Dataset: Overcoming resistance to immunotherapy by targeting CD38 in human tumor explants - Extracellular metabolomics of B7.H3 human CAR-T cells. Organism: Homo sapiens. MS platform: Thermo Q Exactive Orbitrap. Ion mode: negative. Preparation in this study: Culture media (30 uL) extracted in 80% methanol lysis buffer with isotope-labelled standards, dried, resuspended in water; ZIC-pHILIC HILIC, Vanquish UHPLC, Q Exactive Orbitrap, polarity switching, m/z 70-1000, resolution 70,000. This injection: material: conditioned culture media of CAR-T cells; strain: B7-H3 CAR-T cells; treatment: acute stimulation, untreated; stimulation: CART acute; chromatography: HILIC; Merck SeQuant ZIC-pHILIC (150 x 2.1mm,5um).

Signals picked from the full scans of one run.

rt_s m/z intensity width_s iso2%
554 227.103 1.1e6 11 -
554 227.064 7.4e5 10 -
554 127.040 7.0e5 13 -
554 395.083 6.5e5 11 -
554 348.074 6.0e5 13 -
554 166.051 4.0e5 23 -
554 158.061 3.8e5 11 -
554 427.125 3.8e5 6 -
554 263.040 3.7e5 24 -
554 204.056 3.6e5 14 -
554 377.072 3.3e5 19 -
555 116.071 1.3e6 77 -
555 350.077 1.3e6 10 -
555 205.017 1.1e6 10 -
555 535.155 9.4e5 9 -
555 181.038 8.9e5 10 -
555 371.071 7.9e5 9 -
555 126.027 5.8e5 26 -
555 322.067 5.5e5 13 -
555 123.008 5.3e5 51 -
555 87.045 5.0e5 24 -
555 205.035 3.3e5 17 -
555 218.994 3.2e5 8 -
555 164.056 3.2e5 14 -
555 360.011 3.2e5 10 -
555 403.101 2.9e5 5 -
555 276.072 2.9e5 14 -
557 323.078 2.5e6 9 -
557 495.163 1.4e6 7 -
557 329.087 1.4e6 8 -
557 321.079 1.3e6 16 -
557 175.061 7.4e5 9 -
557 322.082 7.2e5 8 -
557 378.085 6.8e5 11 -
557 371.083 6.4e5 18 -
557 433.079 4.7e5 8 -
557 494.166 4.3e5 5 -
557 187.072 4.3e5 11 -
557 153.019 4.2e5 8 -
557 281.027 4.0e5 10 -
557 315.100 4.0e5 6 -
558 333.110 2.4e6 8 -
558 109.040 2.3e6 11 -
558 481.163 1.9e6 9 -
558 247.093 1.6e6 10 -
558 101.072 1.5e6 10 -
558 300.120 1.1e6 13 -
558 449.121 9.2e5 7 -
558 275.088 7.4e5 10 -
558 332.114 7.4e5 7 -
558 459.169 6.8e5 10 -
558 481.147 6.0e5 7 -
558 217.082 5.6e5 8 -
558 435.142 4.8e5 9 -
558 128.048 4.5e5 6 -
558 84.045 3.9e5 11 -
558 307.077 3.7e5 14 -
558 143.108 3.5e5 51 -
558 154.051 3.3e5 29 -
558 246.061 3.1e5 9 -
559 378.072 3.0e6 11 -
559 382.103 2.8e6 7 -
559 125.035 1.4e6 10 -
559 320.067 1.4e6 11 -
559 230.066 1.2e6 9 -
559 361.058 7.0e5 13 -
559 349.077 6.6e5 16 -
559 121.029 6.1e5 68 -
559 507.126 5.1e5 6 -
559 335.095 4.7e5 11 -
559 497.137 4.6e5 11 -
559 140.035 4.3e5 29 -
559 365.135 4.1e5 14 -
559 171.041 4.0e5 17 -
559 277.037 3.0e5 11 -
560 291.130 2.8e6 8 -
560 299.024 8.6e5 7 -
560 188.104 8.5e5 9 -
560 215.067 6.4e5 7 -
560 319.027 5.5e5 8 -
560 333.063 5.0e5 14 -
560 458.125 5.0e5 6 -
560 245.077 4.9e5 10 -
560 229.044 4.3e5 8 -
560 289.067 4.2e5 11 -
560 649.216 4.1e5 8 -
560 164.028 3.6e5 22 -
560 454.136 3.6e5 10 -
560 137.072 3.2e5 10 -
560 138.019 3.1e5 16 -
560 248.077 2.9e5 11 -
561 82.030 3.0e6 18 -
561 293.098 2.8e6 11 -
561 100.040 1.6e6 23 -
561 247.045 1.6e6 14 -
561 99.045 1.3e6 34 -
561 98.024 8.7e5 32 -
561 218.067 7.6e5 8 -
561 108.045 7.1e5 66 -
561 183.017 7.1e5 11 -
561 257.077 6.2e5 9 -
561 126.056 5.9e5 76 -
561 259.056 5.0e5 11 -
561 157.123 4.5e5 47 -
561 203.067 4.4e5 11 -
561 372.970 4.0e5 7 -
561 126.019 3.4e5 32 -
561 168.066 3.2e5 26 -
561 285.095 3.2e5 6 -
561 460.109 3.0e5 6 -
561 138.056 2.9e5 25 -
561 130.039 2.9e5 9 -
562 142.998 2.9e6 13 -
562 292.058 1.5e6 8 -
562 145.071 1.1e6 13 -
562 267.047 8.2e5 13 -
562 337.088 7.3e5 10 -
562 165.019 7.1e5 18 -
562 294.993 7.0e5 9 -
562 395.063 6.2e5 8 -
562 210.982 2.9e5 13 -
563 299.097 2.6e6 8 -
563 319.078 1.3e6 10 -
563 228.993 9.7e5 17 -
563 348.062 9.4e5 13 -
563 311.109 8.0e5 9 -
563 208.985 6.4e5 14 -
563 271.003 5.4e5 7 -
563 450.105 4.1e5 8 -
565 374.053 6.3e5 10 -
565 329.032 6.0e5 9 -
565 345.026 4.6e5 13 -
565 165.066 4.1e5 16 -
565 315.071 3.7e5 5 -
565 373.057 3.1e5 9 -
566 319.047 1.3e6 10 -
566 175.014 1.2e6 16 -
566 300.039 1.2e6 10 -
566 343.076 1.1e6 7 -
566 111.020 8.0e5 10 -
566 357.026 7.1e5 9 -
566 305.062 6.9e5 8 -
566 333.027 6.1e5 31 -
566 278.042 5.3e5 6 -
566 189.004 5.3e5 14 -
566 174.964 5.2e5 16 -
566 341.072 4.3e5 16 -
566 358.057 3.8e5 10 -
566 344.043 3.6e5 11 -
566 318.051 3.5e5 9 -
566 188.019 3.3e5 16 -
566 429.047 3.2e5 9 -
566 330.063 3.0e5 8 -
567 374.041 2.8e6 10 -
567 316.035 2.5e6 11 -
567 285.081 1.5e6 8 -
567 124.040 1.4e6 314 -
567 95.025 1.1e6 11 -
567 278.002 9.9e5 13 -
567 278.051 7.4e5 8 -
567 365.036 5.8e5 13 -
567 123.056 5.3e5 32 -
567 323.073 5.1e5 6 -
567 123.902 4.6e5 40 -
567 96.009 3.9e5 10 -
567 321.013 3.5e5 7 -
567 442.120 3.3e5 10 -
567 445.090 3.0e5 11 -
568 153.028 2.2e6 10 -
568 339.057 2.2e6 14 -
568 346.046 1.3e6 8 -
568 322.021 6.9e5 9 -
568 132.043 6.5e5 10 -
568 437.019 6.3e5 9 -
568 200.024 5.0e5 10 -
568 163.113 3.7e5 53 -
569 373.038 1.9e6 8 -
569 201.021 1.6e6 11 -
569 452.095 1.3e6 15 -
569 335.042 7.9e5 11 -
569 253.002 7.2e5 17 -
569 222.042 6.7e5 11 -
569 577.567 6.0e5 22 -
569 131.041 5.7e5 8 -
569 325.041 4.4e5 14 -
569 355.051 4.1e5 15 -
570 329.060 1.4e6 9 -
570 309.080 8.8e5 25 -
570 372.030 5.7e5 9 -
570 175.009 5.2e5 10 -
570 350.049 3.0e5 9 -
570 393.048 3.0e5 25 -
571 127.003 1.3e6 51 -
571 197.006 6.1e5 9 -
571 527.073 3.2e5 5 -
571 443.078 3.0e5 15 -
571 391.051 3.0e5 11 -
574 356.975 9.7e5 17 -
574 309.046 8.5e5 18 -
574 337.077 8.3e5 11 -
